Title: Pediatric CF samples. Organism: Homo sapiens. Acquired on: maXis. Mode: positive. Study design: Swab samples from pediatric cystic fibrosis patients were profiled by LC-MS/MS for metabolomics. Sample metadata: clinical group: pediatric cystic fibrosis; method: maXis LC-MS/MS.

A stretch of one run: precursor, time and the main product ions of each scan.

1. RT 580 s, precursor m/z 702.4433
223.021 9
225.038 14
249.001 13
251.015 9
267.012 22
295.006 38
297.023 97
313.019 18
315.032 100
323.077 9
333.040 10
369.078 16
371.094 28
427.157 19

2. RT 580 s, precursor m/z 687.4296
225.035 16
248.997 16
251.018 11
255.013 8
267.010 9
269.034 12
283.010 11
295.009 13
297.024 100
301.020 14
313.020 10
315.033 56
333.043 8
371.098 15

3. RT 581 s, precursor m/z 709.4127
297.022 1
298.026 1
315.034 1
316.043 2
337.102 1
365.133 4
579.277 4
580.281 1
651.335 5
652.340 1
653.351 8
654.351 3
707.398 27
709.412 100

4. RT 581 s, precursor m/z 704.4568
223.023 7
225.039 13
249.005 9
267.013 7
295.008 17
297.024 100
298.029 9
313.017 17
315.034 86
316.037 13
323.076 8
371.096 21
379.138 5
427.158 11

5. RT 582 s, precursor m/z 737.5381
115.072 13
117.090 12
162.902 12
175.134 23
203.127 14
233.171 17
261.168 20
279.181 11
365.134 100
366.138 31
599.426 58
600.424 19
735.441 23
735.506 23

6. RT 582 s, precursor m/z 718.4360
239.094 28
255.015 21
267.083 13
295.153 29
309.026 16
311.072 17
323.153 38
325.194 13
339.073 15
367.138 35
397.217 19
423.201 100
497.272 33
525.276 24

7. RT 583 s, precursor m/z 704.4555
225.040 12
295.009 27
297.024 100
298.028 10
313.018 22
315.032 62
316.037 13
333.036 11
337.105 21
365.135 23
369.084 9
371.093 19
427.156 17
651.335 13

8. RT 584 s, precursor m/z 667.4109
107.085 6
143.034 9
319.225 8
347.286 6
365.132 24
391.253 8
421.329 6
423.383 9
575.401 8
599.429 100
600.429 47
621.412 29
637.385 6
665.466 21

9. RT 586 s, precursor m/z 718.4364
237.001 15
239.089 24
267.086 9
283.268 8
295.151 17
311.076 23
323.148 30
349.130 13
367.136 45
397.225 14
423.199 100
424.205 20
497.272 36
525.265 11

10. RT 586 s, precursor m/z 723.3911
149.060 3
283.265 4
337.105 10
521.284 4
555.212 3
593.259 6
599.427 4
600.423 3
611.267 6
667.331 29
668.331 10
721.421 3
721.492 3
723.392 100

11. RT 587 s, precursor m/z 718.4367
183.213 20
239.093 46
293.062 25
295.153 18
311.076 17
323.148 58
324.162 17
368.148 29
395.202 22
397.219 39
423.199 100
424.207 19
497.269 46
667.323 16

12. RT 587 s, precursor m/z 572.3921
146.952 7
188.093 6
202.120 19
227.130 10
248.126 26
266.135 21
337.101 8
400.240 30
401.246 6
460.268 21
512.371 9
513.377 7
569.447 12
572.389 100
